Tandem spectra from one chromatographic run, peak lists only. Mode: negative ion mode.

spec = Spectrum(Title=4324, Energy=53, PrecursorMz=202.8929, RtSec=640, moz=[104.4786,102.7840,91.9929,91.9876,62.5923,56.7409,56.6973], rel=[66,67,100,56,50,58,46])

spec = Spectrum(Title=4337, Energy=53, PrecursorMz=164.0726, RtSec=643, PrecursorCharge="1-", moz=[164.0728,149.7075,147.0466,94.1748,91.9892,78.8650,59.6628,51.5821], rel=[75,38,100,37,44,31,29,27])

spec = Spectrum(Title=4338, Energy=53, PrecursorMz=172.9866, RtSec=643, moz=[91.9903,89.0253,64.9097,60.0304,50.0222], rel=[52,100,32,34,47])

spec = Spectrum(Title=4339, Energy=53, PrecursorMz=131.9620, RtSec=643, moz=[128.2925,126.1726,84.9869], rel=[92,99,100])

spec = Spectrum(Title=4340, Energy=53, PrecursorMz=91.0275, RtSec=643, moz=[62.8025,56.1709,50.4943], rel=[100,95,86])

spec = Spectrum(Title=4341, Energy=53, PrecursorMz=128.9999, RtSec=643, moz=[107.0974,91.9931,66.9588,65.9823], rel=[83,98,96,100])

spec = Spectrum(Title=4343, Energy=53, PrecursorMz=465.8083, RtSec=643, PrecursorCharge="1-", moz=[427.6384,344.0980,222.8306,74.1164,73.7107,65.4970,52.5666], rel=[97,100,95,88,85,77,79])

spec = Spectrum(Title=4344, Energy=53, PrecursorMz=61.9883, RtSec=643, moz=[61.9884,58.8158,57.9371], rel=[100,1,1])

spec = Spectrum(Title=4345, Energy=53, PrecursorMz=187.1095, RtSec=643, moz=[157.0963,91.9944,91.9878,84.6234,81.4769,59.6702], rel=[29,100,79,25,26,23])

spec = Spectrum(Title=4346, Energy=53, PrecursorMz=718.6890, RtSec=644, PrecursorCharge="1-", moz=[544.2294,227.1231,195.0579,128.9611,119.1280,93.0996,91.9909], rel=[17,16,17,18,15,13,100])

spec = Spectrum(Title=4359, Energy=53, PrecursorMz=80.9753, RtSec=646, moz=[69.8723,53.8788], rel=[100,93])

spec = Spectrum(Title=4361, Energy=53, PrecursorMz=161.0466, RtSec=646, moz=[136.7674,99.9037,96.2887,82.1135,62.9888,58.4378,58.2525], rel=[100,85,77,86,78,70,75])

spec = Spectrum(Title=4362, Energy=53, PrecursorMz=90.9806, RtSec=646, moz=[85.1293,81.2842,74.0768,57.4966,55.9917], rel=[98,92,100,77,77])

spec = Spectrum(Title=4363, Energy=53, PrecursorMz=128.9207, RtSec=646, moz=[105.7867,91.9914,72.2261,67.2076,50.2284], rel=[72,100,49,51,59])

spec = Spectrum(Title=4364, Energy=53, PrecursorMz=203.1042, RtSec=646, moz=[181.8856,129.7806,121.7614,116.0734,109.3707,89.7613,79.7173,74.2852,66.6091,55.3619,50.8315], rel=[60,66,49,100,59,48,49,46,47,43,53])

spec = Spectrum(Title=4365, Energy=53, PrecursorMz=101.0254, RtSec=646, moz=[91.9933,86.5237,86.5183,72.0484,70.6833,69.4086,63.2810], rel=[100,52,54,47,43,47,42])

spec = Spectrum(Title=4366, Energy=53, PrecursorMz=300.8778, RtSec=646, moz=[283.7665,152.8839,91.9922,50.0631], rel=[31,31,100,22])

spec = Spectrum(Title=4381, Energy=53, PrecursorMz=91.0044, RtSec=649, moz=[76.0496,75.3205,74.3191,59.4865,57.7744], rel=[89,100,91,84,89])

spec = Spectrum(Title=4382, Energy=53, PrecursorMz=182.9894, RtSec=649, moz=[112.9871,68.9959], rel=[23,100])

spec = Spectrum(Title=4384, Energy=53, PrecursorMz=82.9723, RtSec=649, moz=[74.5537,73.3640,50.3452], rel=[88,100,82])

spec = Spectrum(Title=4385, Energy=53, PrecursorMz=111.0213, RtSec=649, moz=[111.0214,108.5610,91.9920,79.7653,66.7705,50.7779], rel=[100,20,44,19,15,16])

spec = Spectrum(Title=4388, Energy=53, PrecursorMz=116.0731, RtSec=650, moz=[116.0731,107.9085,91.9939,91.9888], rel=[100,26,42,48])

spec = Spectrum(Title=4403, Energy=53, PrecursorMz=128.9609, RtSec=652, moz=[113.8328,107.9060,91.9892,85.2988,68.5937,59.4058,55.3142,53.1579], rel=[63,80,100,75,65,59,62,61])

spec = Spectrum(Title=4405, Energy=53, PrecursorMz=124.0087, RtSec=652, moz=[124.0087,79.9577], rel=[39,100])

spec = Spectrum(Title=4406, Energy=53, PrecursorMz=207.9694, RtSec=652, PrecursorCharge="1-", moz=[124.0089,79.9578], rel=[30,100])

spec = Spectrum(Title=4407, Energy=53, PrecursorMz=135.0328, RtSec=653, moz=[135.0328,92.0263,91.9912,90.0327,89.0251,66.0097,65.0146], rel=[64,100,14,9,28,21,30])

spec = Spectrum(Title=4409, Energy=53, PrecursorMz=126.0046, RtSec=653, moz=[126.0048,91.9923,81.9615,81.9538], rel=[32,8,15,100])

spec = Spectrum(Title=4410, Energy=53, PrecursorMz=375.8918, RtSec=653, moz=[124.0088,91.9893,79.9578], rel=[36,11,100])

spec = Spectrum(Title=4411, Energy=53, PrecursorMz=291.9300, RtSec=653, moz=[211.1707,124.0089,79.9578], rel=[4,43,100])

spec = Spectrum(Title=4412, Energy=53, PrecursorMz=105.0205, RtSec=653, moz=[105.0202,72.9932,59.0138], rel=[44,25,100])

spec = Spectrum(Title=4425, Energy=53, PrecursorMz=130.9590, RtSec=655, moz=[110.4978,98.2565,96.3650,80.5495], rel=[97,100,96,86])

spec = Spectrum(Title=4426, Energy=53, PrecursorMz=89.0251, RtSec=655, moz=[89.0250,87.0094,71.0140,69.9038], rel=[100,2,2,1])

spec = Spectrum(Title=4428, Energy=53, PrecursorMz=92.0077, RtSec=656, moz=[86.7196,83.6329], rel=[100,82])

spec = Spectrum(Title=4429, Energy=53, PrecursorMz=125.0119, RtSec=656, moz=[125.0119,80.9619,80.9573,79.9578], rel=[25,4,29,100])

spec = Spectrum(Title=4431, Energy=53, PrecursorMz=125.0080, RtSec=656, moz=[80.9621,80.9574,79.9579], rel=[5,30,100])

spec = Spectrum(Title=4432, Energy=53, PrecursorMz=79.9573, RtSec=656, moz=[79.9578,77.8981,74.8452,74.5756,71.3961,64.7567,62.9436,62.6088,57.0723,54.4941,53.8515], rel=[100,8,9,8,8,8,9,10,9,7,7])

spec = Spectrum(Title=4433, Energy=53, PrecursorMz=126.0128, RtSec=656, moz=[126.0132,81.9613,81.9537], rel=[5,13,100])

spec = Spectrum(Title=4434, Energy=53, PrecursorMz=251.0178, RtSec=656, moz=[126.0134,126.0047,124.0087,81.9613,81.9537,79.9578], rel=[4,25,35,11,87,100])

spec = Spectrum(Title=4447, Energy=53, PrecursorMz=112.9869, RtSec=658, moz=[68.9959], rel=[100])

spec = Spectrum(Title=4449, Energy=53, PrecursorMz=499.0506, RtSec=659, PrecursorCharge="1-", moz=[249.0222,124.0089,79.9579], rel=[4,62,100])

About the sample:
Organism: Mus musculus
MS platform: Thermo Q Exactive Orbitrap
Time: 4 h after injection
Material: duodenum intestinal content
Treatment: vehicle (saline)
This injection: treatment group: Vehicle; chromatography: HILIC; Merck SeQuant ZIC-HILIC (150 x 2.1 mm, 5 µm)
Title: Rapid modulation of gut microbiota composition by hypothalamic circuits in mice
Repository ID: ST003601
